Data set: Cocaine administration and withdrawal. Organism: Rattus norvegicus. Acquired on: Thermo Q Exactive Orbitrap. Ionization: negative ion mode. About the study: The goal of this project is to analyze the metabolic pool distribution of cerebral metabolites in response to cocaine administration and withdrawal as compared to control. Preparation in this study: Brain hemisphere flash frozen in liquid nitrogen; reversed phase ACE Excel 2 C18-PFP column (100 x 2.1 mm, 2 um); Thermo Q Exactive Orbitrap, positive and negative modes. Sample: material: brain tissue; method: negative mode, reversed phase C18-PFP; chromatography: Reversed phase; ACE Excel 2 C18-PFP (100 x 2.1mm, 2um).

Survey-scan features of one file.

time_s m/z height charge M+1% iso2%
336 926.7 4.2e4 - - -
336 987.6 4.0e4 - - -
336 782.7 3.9e4 1 71 -
336 920.6 3.7e4 - - -
336 369.3 2.6e4 - - -
336 171.2 2.0e4 - - -
336 863.6 1.2e4 - - -
337 633.0 5.2e4 - - -
337 225.2 4.6e4 - - -
337 609.2 4.5e4 - - -
337 337.1 4.3e4 - - -
337 857.8 2.8e4 - - -
337 302.2 2.8e4 - - -
337 538.4 2.4e4 - - -
337 922.4 2.0e4 - - -
337 420.5 1.9e4 - - -
337 816.7 1.5e4 - - -
337 927.2 1.5e4 - - -
337 267.3 1.4e4 - - -
337 440.5 7.1e3 - - -
337 809.3 4.7e4 - - -
337 257.4 4.0e4 - - -
337 562.6 3.8e4 - - -
337 846.2 3.6e4 - - -
337 729.3 3.3e4 - - -
337 322.5 3.0e4 - - -
337 263.2 3.0e4 - - -
337 526.5 2.9e4 - - -
337 731.4 2.5e4 - - -
337 887.9 2.3e4 - - -
337 326.4 2.0e4 - - -
337 702.7 2.0e4 - - -
337 685.6 1.8e4 - - -
337 955.2 1.8e4 - - -
337 705.3 1.3e4 - - -
337 644.1 1.3e4 - - -
337 747.2 1.2e4 - - -
337 143.1 1.1e4 - - -
337 401.0 9.7e3 - - -
338 842.1 5.2e4 - - -
338 323.1 4.9e4 - - -
338 423.5 4.6e4 1 34 16
338 874.3 4.5e4 1 75 -
338 213.2 4.3e4 - - -
338 651.4 2.4e4 - - -
338 664.9 1.7e4 1 54 -
338 643.2 1.4e4 - - -
338 870.8 1.2e4 - - -
338 733.4 1.0e4 - - -
338 928.6 9.1e3 - - -
338 854.3 8.4e3 - - -
338 461.6 3.8e4 - - -
338 256.3 3.6e4 - - -
338 659.7 3.5e4 - - -
338 725.5 3.3e4 1 48 -
338 779.2 2.9e4 - - -
338 675.7 2.5e4 - - -
338 781.0 2.3e4 - - -
338 537.6 2.2e4 - - -
338 868.2 1.8e4 1 54 -
338 506.4 1.6e4 - - -
338 889.6 1.4e4 - - -
338 819.4 1.3e4 - - -
338 305.3 3.3e4 - - -
338 659.0 2.9e4 - - -
338 946.6 2.2e4 1 67 -
338 368.3 1.6e4 - - -
338 683.6 1.5e4 - - -
338 387.2 1.4e4 - - -
338 343.3 1.2e4 - - -
338 690.6 1.0e4 - - -
338 549.4 9.9e3 - - -
338 707.1 8.8e3 - - -
338 516.4 6.7e3 - - -
338 291.4 6.5e3 - - -
338 519.7 5.8e3 - - -
339 354.9 4.9e4 1 27 -
339 891.5 2.3e4 - - -
339 929.8 2.3e4 - - -
339 808.1 2.2e4 - - -
339 927.9 2.2e4 - - -
339 447.4 2.0e4 - - -
339 655.7 2.0e4 - - -
339 669.6 1.8e4 - - -
339 712.7 1.3e4 - - -
339 738.5 1.1e4 - - -
339 863.0 1.1e4 - - -
339 161.2 9.3e3 - - -
339 901.7 9.1e3 - - -
339 641.6 4.1e4 - - -
339 780.1 3.3e4 - - -
339 930.3 2.9e4 - - -
339 399.0 2.4e4 - - -
339 670.4 2.0e4 - - -
339 790.6 2.0e4 - - -
339 640.8 1.9e4 - - -
339 355.8 1.9e4 - - -
339 858.4 1.9e4 - - -
339 712.2 1.3e4 - - -
339 918.3 1.3e4 - - -
